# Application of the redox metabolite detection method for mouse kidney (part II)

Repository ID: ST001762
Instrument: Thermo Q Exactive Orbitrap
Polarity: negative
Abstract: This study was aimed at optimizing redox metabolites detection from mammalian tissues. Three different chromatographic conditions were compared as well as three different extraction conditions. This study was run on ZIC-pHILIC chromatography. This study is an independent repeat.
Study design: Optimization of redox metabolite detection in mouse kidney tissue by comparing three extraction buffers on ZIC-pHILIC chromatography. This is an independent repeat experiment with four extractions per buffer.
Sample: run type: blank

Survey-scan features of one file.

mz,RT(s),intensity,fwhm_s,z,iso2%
510.876,987,2.6e4,16,-,-
317.890,987,2.6e4,15,-,-
344.822,987,2.5e4,4,-,-
151.077,987,2.4e4,10,-,-
194.082,989,4.6e4,15,-,-
170.028,989,4.2e4,15,-,-
253.217,989,4.1e4,6,-,-
137.024,989,3.8e4,6,-,-
121.041,989,3.5e4,25,-,-
134.961,989,3.5e4,15,-,-
256.916,989,3.2e4,7,-,-
156.952,989,3.1e4,6,-,-
269.249,989,3.0e4,4,-,-
259.921,989,2.7e4,4,-,-
137.036,990,3.9e4,22,-,-
190.919,990,2.8e4,12,-,-
450.818,990,2.7e4,6,-,-
316.882,990,2.5e4,16,-,-
360.856,990,2.4e4,3,-,-
127.077,992,4.1e4,15,-,-
160.936,992,4.0e4,7,-,-
113.061,992,3.8e4,21,-,-
282.911,992,3.3e4,4,-,-
107.050,992,3.2e4,21,-,-
370.843,992,2.9e4,9,-,-
330.860,992,2.7e4,7,-,-
300.904,992,2.6e4,4,-,-
156.955,993,4.9e4,12,-,-
197.987,993,4.6e4,28,-,-
410.825,993,3.1e4,9,-,-
372.877,993,2.6e4,4,-,-
355.878,995,4.0e4,4,-,-
137.941,995,3.8e4,21,-,-
155.071,995,3.6e4,7,-,-
464.992,995,2.9e4,7,-,-
273.890,995,2.7e4,7,-,-
266.901,995,2.6e4,9,-,-
312.902,995,2.6e4,12,-,-
348.846,995,2.4e4,3,-,-
224.083,996,5.6e4,9,-,-
